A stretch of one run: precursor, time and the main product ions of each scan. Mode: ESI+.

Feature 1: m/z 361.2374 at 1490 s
361.232	100
279.220	28
95.084	5
81.070	20
69.073	9
56.971	4

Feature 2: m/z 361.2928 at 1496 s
279.248	25
279.229	100
156.889	12
147.115	54
133.103	58
121.104	77
95.083	92
81.068	22
79.058	44
55.060	30

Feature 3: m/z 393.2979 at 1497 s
393.298	100
322.252	17
322.233	23
298.248	67
280.238	68
280.225	33
262.226	53
151.034	19
149.027	24
135.119	17

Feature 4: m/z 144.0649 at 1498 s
129.054	29
115.056	72
98.093	83
98.063	25
84.959	100
74.935	29
70.067	88
58.947	39
57.937	54
55.058	31

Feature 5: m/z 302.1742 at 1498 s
302.173	4
256.168	100
200.104	48
188.107	38
186.129	14
143.089	18
128.066	6
119.079	4
91.052	8
67.052	5

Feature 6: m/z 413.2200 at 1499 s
413.223	100
353.207	28
335.192	59
335.156	4
317.185	18
301.142	11
194.923	8
181.041	5
172.860	7
158.950	3

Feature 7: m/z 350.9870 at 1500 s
350.983	100
333.214	6
274.978	5
274.967	10
272.982	31
139.016	28

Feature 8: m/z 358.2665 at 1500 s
341.096	100
298.256	13
280.227	23
174.998	8
152.065	7
140.113	9
115.042	10
98.984	26
87.045	9
81.072	7

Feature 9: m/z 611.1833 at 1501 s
490.051	12
415.039	13
402.001	13
356.070	100
355.087	12
355.064	47
282.057	15
281.046	31
267.997	32
267.000	15

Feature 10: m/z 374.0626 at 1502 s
358.053	14
329.003	17
269.983	19
252.981	9
251.971	12
251.002	14
250.984	12
174.994	39
98.985	100
74.046	10

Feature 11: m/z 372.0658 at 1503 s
356.073	61
268.001	100
267.002	45
266.024	28
251.968	48
251.000	16
249.992	19
98.986	43
74.049	15
73.050	32

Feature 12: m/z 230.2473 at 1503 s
212.234	100
148.088	28
57.072	43
55.056	8

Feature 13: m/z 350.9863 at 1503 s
274.981	100
72.081	26

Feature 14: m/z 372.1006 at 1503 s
356.070	65
282.052	43
267.997	100
266.999	88
251.973	42
251.955	29
250.966	50
174.988	42
98.984	59
73.049	44

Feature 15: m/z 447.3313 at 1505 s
376.263	100
376.239	38
292.200	15
149.022	17
85.103	4
72.084	70

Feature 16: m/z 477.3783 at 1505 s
378.261	13
376.260	96
302.200	4
102.128	100

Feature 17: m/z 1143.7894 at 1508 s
768.578	8
768.537	30
768.515	5
751.564	7
751.518	14
393.290	73
376.262	100

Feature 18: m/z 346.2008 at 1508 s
329.005	26
311.233	8
293.207	8
253.010	15
195.141	27
176.992	22
174.990	40
139.109	9
98.984	100
80.984	9

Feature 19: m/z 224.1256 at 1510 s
208.029	100
192.002	100
190.998	11
190.020	17
165.984	16
163.970	11
161.952	6
118.919	12
74.050	11
67.936	7

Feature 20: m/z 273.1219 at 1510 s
129.071	87
95.084	100
79.054	23

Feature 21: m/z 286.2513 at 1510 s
226.901	32
161.117	100
160.110	91
146.088	52
131.073	16
79.057	76

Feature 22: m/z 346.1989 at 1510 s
329.014	17
311.220	11
293.201	68
275.208	10
265.216	15
176.988	6
175.002	25
129.070	7
98.986	100
80.978	23

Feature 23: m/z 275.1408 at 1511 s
231.255	35
202.046	54
201.056	65
201.040	11
88.076	100
72.937	19

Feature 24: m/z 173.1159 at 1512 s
132.008	17
131.931	7
103.037	17
90.903	100
88.015	13
76.025	11
72.942	8
71.060	9
62.985	8
56.943	10

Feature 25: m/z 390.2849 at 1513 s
357.070	56
277.220	36
269.005	41
252.962	14
173.115	14
155.106	100
109.102	60
81.069	14
73.048	15
67.056	26

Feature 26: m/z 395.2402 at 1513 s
395.244	100
378.277	13
335.224	18
335.205	28
335.163	8
195.098	61

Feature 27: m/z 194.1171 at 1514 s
194.120	56
135.045	100
107.049	84
77.040	25
58.067	9
53.045	5

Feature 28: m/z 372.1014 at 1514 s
356.073	63
282.038	14
268.001	100
266.997	41
266.017	22
251.966	40
250.970	22
174.982	13
98.984	15
73.050	21

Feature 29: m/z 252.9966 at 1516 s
98.984	100
97.965	4
80.978	50
72.942	13

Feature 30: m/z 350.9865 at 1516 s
315.238	100
139.022	17

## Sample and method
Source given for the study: vinegar
MS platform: Agilent 5977B,  TripleTOF5600
Material: commercial vinegar
Study: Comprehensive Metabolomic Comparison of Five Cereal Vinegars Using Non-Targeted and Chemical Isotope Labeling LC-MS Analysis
